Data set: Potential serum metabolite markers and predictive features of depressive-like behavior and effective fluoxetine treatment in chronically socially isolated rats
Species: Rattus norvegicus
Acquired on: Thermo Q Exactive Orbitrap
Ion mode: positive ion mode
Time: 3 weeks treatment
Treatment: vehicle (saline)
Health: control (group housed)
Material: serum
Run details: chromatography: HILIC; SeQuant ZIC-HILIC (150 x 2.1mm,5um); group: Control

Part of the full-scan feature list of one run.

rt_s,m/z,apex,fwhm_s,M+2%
519,870.544,1.9e5,20,-
519,127.012,1.3e5,26,-
519,82.052,6.8e4,23,-
522,672.406,1.2e6,20,-
522,125.015,4.5e5,36,-
522,846.545,3.2e5,20,-
522,179.062,1.8e5,56,-
522,131.533,1.4e5,103,-
522,61.028,1.3e5,148,-
526,807.633,1.1e6,13,-
526,694.420,1.1e6,17,-
526,74.096,4.3e5,30,-
526,69.045,3.6e5,13,-
526,225.086,3.2e5,36,-
526,229.154,2.1e5,16,-
526,130.159,1.8e5,30,-
526,650.438,1.7e5,17,-
526,162.076,1.1e5,20,-
526,657.385,1.0e5,13,-
526,116.107,1.0e5,26,-
526,195.057,8.2e4,30,-
526,194.117,7.8e4,23,-
529,827.697,6.1e5,10,-
529,160.133,5.8e5,10,-
529,80.049,5.8e5,13,-
529,82.065,5.7e5,10,-
529,839.696,1.7e5,13,-
532,783.635,1.2e6,13,-
532,759.635,1.0e6,10,-
532,173.128,9.3e5,13,-
532,829.712,4.1e5,17,-
532,829.676,4.0e5,10,-
536,717.588,1.1e6,13,-
536,716.433,4.3e5,20,-
536,622.406,3.5e5,13,-
536,166.041,3.2e5,46,-
536,679.397,8.5e4,17,-
539,130.086,6.1e5,23,-
539,186.112,2.9e5,13,-
539,74.023,2.8e5,10,-
539,227.083,8.6e4,40,-
542,380.255,1.2e6,13,-
542,184.065,5.5e5,20,-
542,140.010,2.7e5,20,-
542,88.075,2.3e5,17,-
542,141.113,1.9e5,23,-
542,131.118,1.0e5,13,-
545,83.058,1.0e6,56,-
545,124.999,2.7e5,20,-
545,98.984,2.0e5,23,-
549,536.370,1.2e6,20,-
549,542.323,1.1e6,13,-
549,504.344,2.6e5,23,-
552,61.040,1.5e6,17,-
552,130.083,7.1e5,13,-
552,71.071,3.0e5,13,-
552,130.334,2.0e5,13,-
555,124.083,1.5e6,13,-
555,478.326,9.5e5,17,-
555,155.068,7.1e5,10,-
555,102.055,6.8e5,13,-
555,151.057,6.3e5,10,-
555,124.334,4.7e5,13,-
555,237.871,1.1e5,17,-
555,86.093,1.1e5,17,-
559,480.308,7.9e5,20,-
559,538.421,5.9e5,13,-
559,79.029,4.0e5,134,-
559,502.329,2.7e5,17,-
559,82.042,8.8e4,132,-
562,506.359,1.5e6,10,-
562,380.255,1.4e6,29,-
562,146.117,1.4e6,13,-
562,264.078,1.1e6,10,-
562,815.697,9.4e5,16,-
562,88.075,5.3e5,13,-
562,584.333,4.3e5,13,-
562,189.123,4.0e5,16,-
562,540.364,3.9e5,13,-
562,94.052,3.3e5,180,-
562,195.123,2.9e5,20,-
562,586.349,2.4e5,13,-
562,552.329,2.3e5,10,-
562,342.336,1.6e5,46,-
562,782.471,1.6e5,20,-
562,128.107,1.6e5,29,-
562,814.684,1.5e5,33,-
562,802.684,1.4e5,23,-
562,131.081,1.4e5,13,-
562,82.052,1.0e5,13,-
565,120.102,1.7e6,10,-
565,72.081,1.3e6,16,-
565,204.123,9.1e5,16,-
565,512.333,9.0e5,19,-
565,516.116,5.7e5,16,-
565,382.271,4.2e5,29,-
565,538.349,2.8e5,13,-
565,130.159,2.3e5,36,-
565,738.947,2.3e5,33,-
565,245.149,2.3e5,29,-
565,264.268,2.2e5,26,-
565,279.133,2.0e5,23,-
565,378.239,1.9e5,20,-
565,130.065,1.4e5,29,-
565,194.117,1.4e5,26,-
565,811.473,1.3e5,23,-
565,102.128,1.3e5,20,-
568,266.074,8.5e5,13,-
568,110.020,8.0e5,16,-
568,468.343,7.5e5,13,-
568,168.065,6.6e5,19,-
568,129.102,5.3e5,13,-
568,328.138,3.9e5,26,-
568,88.050,1.9e5,19,-
568,146.081,1.7e5,39,-
568,120.065,1.1e5,39,-
568,804.484,8.4e4,19,-
568,129.104,8.0e4,26,-
572,180.086,1.3e6,16,-
572,164.119,1.1e6,10,-
572,102.091,1.0e6,16,-
572,378.159,8.6e5,13,-
572,85.028,6.1e5,13,-
572,74.060,4.5e5,16,-
572,144.065,4.2e5,16,-
572,180.101,3.2e5,19,-
572,145.049,3.1e5,16,-
572,357.105,3.1e5,13,-
572,359.103,3.0e5,13,-
572,60.080,2.5e5,10,-
572,221.092,2.5e5,13,-
572,127.039,2.4e5,19,-
572,383.114,1.2e5,19,-
575,443.260,2.4e5,13,-
575,163.060,1.4e5,29,-
575,79.041,1.0e5,33,-
575,132.055,7.9e4,39,-
575,109.028,7.4e4,19,-
578,576.327,1.0e6,13,-
578,277.088,8.9e5,10,-
578,80.049,8.1e5,13,-
578,76.076,6.8e5,16,-
578,249.008,6.5e5,13,-
578,74.023,6.4e5,13,-
578,213.982,6.1e5,23,-
578,758.567,4.1e5,16,-
578,67.042,4.0e5,180,-
578,172.956,3.2e5,29,-
578,203.052,2.9e5,23,-
578,810.597,2.5e5,23,-
578,310.128,2.4e5,23,-
578,760.959,2.2e5,13,-
578,215.979,2.1e5,19,-
578,60.056,2.0e5,29,-
578,786.597,1.8e5,29,-
578,133.061,1.6e5,19,-
578,783.569,1.6e5,29,-
578,258.133,1.5e5,26,-
578,98.060,8.6e4,36,-
578,239.148,6.3e4,33,-
578,83.071,6.0e4,29,-
581,248.148,1.0e6,13,-
581,64.016,8.2e5,23,-
581,104.070,6.4e5,13,-
581,105.042,5.6e5,29,-
581,126.066,4.6e5,19,-
581,108.068,3.9e5,101,-
581,592.322,3.7e5,19,-
581,111.055,3.5e5,26,-
581,114.091,3.3e5,16,-
581,833.486,1.4e5,23,-
581,83.069,1.3e5,106,-
581,297.143,1.1e5,33,-
581,106.052,7.3e4,33,-
581,142.086,7.0e4,33,-
585,136.042,1.6e6,10,-
585,159.114,1.3e6,23,-
585,98.096,3.8e5,10,-
585,140.107,1.5e5,13,-
585,122.027,1.0e5,42,-
588,413.136,9.8e5,20,-
588,247.128,8.8e5,16,-
588,527.047,3.3e5,16,-
588,234.040,9.0e4,13,-
588,122.096,8.6e4,17,-
591,245.160,2.9e5,17,-
591,870.076,1.0e5,13,-
591,341.044,8.1e4,13,-
595,552.058,6.6e5,20,-
595,551.060,4.8e5,20,-
595,555.054,4.2e5,20,-
595,448.049,3.3e5,20,-
595,873.072,3.3e5,17,-
595,872.073,3.1e5,17,-
595,339.047,1.1e5,17,-
595,230.046,8.1e4,17,-
598,340.046,1.6e6,20,-
598,179.040,1.6e6,20,-
598,177.043,1.5e6,23,-
598,707.073,1.0e6,20,-
598,336.052,9.1e5,20,-
598,553.057,7.8e5,20,-
598,554.055,6.6e5,20,-
598,285.046,6.3e5,20,-
598,342.043,5.7e5,20,-
598,721.053,5.7e5,20,-
598,446.052,5.4e5,20,-
598,181.037,4.9e5,20,-
598,444.055,4.5e5,20,-
598,391.052,4.1e5,20,-
598,283.049,3.9e5,20,-
598,550.061,3.7e5,20,-
598,287.043,3.6e5,20,-
598,874.071,3.6e5,17,-
598,393.049,3.1e5,20,-
598,607.054,3.0e5,17,-
598,497.056,2.9e5,17,-
598,79.228,2.8e5,17,-
598,499.053,2.8e5,20,-
598,605.057,2.5e5,17,-
598,821.067,2.4e5,17,-
598,501.050,2.3e5,20,-
598,79.006,2.2e5,17,-
598,79.450,1.8e5,20,-
598,105.090,1.7e5,20,-
598,603.059,1.3e5,13,-
598,389.055,9.9e4,17,-
601,83.063,7.0e5,45,-
601,275.195,6.8e5,10,-
601,118.051,4.5e5,16,-
601,118.123,2.5e5,22,-
604,127.075,1.5e6,10,-
604,91.054,1.5e6,13,-
604,84.081,1.4e6,75,-
604,164.070,7.6e5,10,-
604,91.950,7.4e5,23,-
604,160.075,5.7e5,13,-
604,295.128,5.2e5,19,-
604,172.956,2.9e5,13,-
607,118.094,1.1e6,22,-
607,110.020,1.0e6,16,-
607,70.065,9.9e5,16,-
607,154.990,4.2e5,19,-
607,378.159,3.5e5,13,-
607,213.982,2.4e5,22,-
607,200.101,1.0e5,16,-
611,145.108,1.4e6,13,-
611,168.065,2.8e5,13,-
614,116.077,1.3e6,10,-
614,116.063,6.3e5,10,-
614,157.097,2.4e5,13,-
614,68.049,2.1e5,13,-
617,160.096,1.1e6,10,-
617,121.081,1.0e6,13,-
617,124.089,2.2e5,10,-
617,257.021,1.6e5,13,-
617,80.049,1.1e5,30,-
617,521.341,1.1e5,26,-
620,158.081,6.1e5,20,-
620,456.185,6.0e5,26,-
620,124.039,2.1e5,10,-
620,758.567,1.9e5,29,-
620,525.373,1.6e5,26,-
620,312.110,1.5e5,19,-
620,122.027,9.8e4,16,-
620,786.596,7.7e4,20,-
620,782.565,7.1e4,23,-
624,178.086,1.2e6,13,-
624,132.065,4.0e5,10,-
624,212.095,1.9e5,29,-
624,635.380,8.6e4,13,-
624,76.076,8.1e4,62,-
624,133.060,8.0e4,16,-
624,126.091,7.0e4,20,-
624,494.322,5.2e4,16,-
624,199.180,3.2e4,16,-
624,620.705,3.1e4,13,-
627,245.149,1.0e6,20,-
627,140.068,9.8e5,20,-
627,138.995,6.5e5,13,-
627,144.982,6.4e5,16,-
627,123.055,6.0e5,16,-
627,88.075,4.9e5,16,-
627,197.000,4.8e5,13,-
627,106.086,2.5e5,10,-
627,224.011,2.2e5,13,-
627,180.021,2.2e5,13,-
627,139.987,2.2e5,23,-
627,649.722,1.3e5,16,-
627,180.989,1.2e5,13,-
627,181.014,1.2e5,23,-
627,141.958,1.1e5,10,-
627,196.016,1.1e5,13,-
627,181.988,9.7e4,26,-
627,184.985,9.4e4,16,-
627,297.143,8.9e4,16,-
627,157.006,7.4e4,10,-
627,223.988,6.8e4,16,-
627,186.981,4.3e4,13,-
627,172.096,4.0e4,13,-
627,97.039,3.9e4,16,-
630,64.016,7.6e5,36,-
630,280.138,7.5e5,13,-
630,127.123,6.2e5,10,-
630,86.060,4.0e5,16,-
630,148.096,3.7e5,26,-
630,88.039,3.3e5,30,-
630,262.128,3.3e5,16,-
630,194.117,2.8e5,26,-
630,216.122,1.7e5,23,-
630,195.122,1.7e5,20,-
630,215.138,1.3e5,13,-
630,342.335,1.2e5,49,-
630,196.096,1.2e5,13,-
630,664.398,1.1e5,16,-
630,220.088,9.9e4,20,-
630,679.072,8.2e4,16,-
630,650.390,8.1e4,13,-
630,151.096,7.8e4,20,-
630,302.120,7.3e4,13,-
630,213.123,7.1e4,13,-
630,188.091,6.8e4,13,-
630,129.102,5.9e4,16,-
630,168.123,5.8e4,13,-
630,80.948,5.8e4,13,-
630,204.134,5.4e4,13,-
630,174.127,5.1e4,20,-
630,228.195,5.1e4,16,-
630,192.101,5.0e4,20,-
630,93.045,4.8e4,16,-
630,178.122,4.7e4,13,-
630,251.185,4.5e4,13,-
630,142.122,4.5e4,16,-
630,146.060,4.4e4,16,-
630,171.137,4.3e4,16,-
630,239.148,4.2e4,16,-
630,152.070,4.2e4,13,-
630,498.343,4.1e4,16,-
630,328.320,3.5e4,16,-
630,267.171,3.5e4,16,-
633,74.096,1.3e6,20,-
633,156.042,9.1e5,13,-
633,259.092,5.5e5,13,-
633,108.068,3.8e5,69,-
633,146.117,1.7e5,20,-
633,168.038,9.7e4,16,-
633,125.107,7.8e4,16,-
633,693.748,6.8e4,13,-
633,256.299,6.5e4,56,-
633,366.335,6.2e4,13,-
633,167.012,5.7e4,16,-
633,240.105,5.1e4,16,-
633,129.066,4.9e4,13,-
633,181.059,4.3e4,16,-
633,212.149,3.9e4,16,-
633,131.162,3.8e4,13,-
637,127.050,1.5e6,17,-
637,143.081,2.2e5,10,-
637,146.165,1.3e5,43,-
637,83.052,1.0e5,49,-
637,156.101,6.0e4,13,-
637,176.091,5.3e4,13,-
637,208.060,4.7e4,16,-
637,156.138,4.1e4,16,-
637,122.096,3.9e4,16,-
637,80.037,2.5e4,13,-
640,62.060,1.2e6,17,-
640,233.078,2.1e5,27,-
640,534.294,1.3e5,20,-
643,462.764,5.8e5,10,-
643,247.128,3.1e5,10,-
643,79.987,3.0e5,13,-
643,280.817,2.8e5,13,-
643,212.955,2.7e5,17,-
643,114.893,1.2e5,10,-
643,526.755,1.0e5,13,-
647,140.995,5.3e5,13,-
647,274.872,4.0e5,13,-
647,166.950,3.7e5,13,-
647,80.987,2.6e5,10,-
647,100.112,8.8e4,33,-
650,162.121,1.5e6,23,-
650,162.101,8.8e5,20,-
650,157.097,6.6e5,13,-
650,442.169,6.5e5,10,-
650,323.216,5.6e5,13,-
650,144.065,3.2e5,20,-
650,85.028,1.9e5,17,-
650,60.080,1.8e5,20,-
650,106.950,1.1e5,20,-
650,85.060,6.0e4,53,-
650,85.027,4.5e4,33,-
653,236.149,7.7e5,10,-
653,102.091,7.0e5,20,-
653,103.039,6.9e5,23,-
653,162.089,4.9e5,20,-
653,274.104,2.6e5,10,-
653,103.086,2.4e5,10,-
653,162.137,2.4e5,13,-
653,60.080,1.6e5,17,-
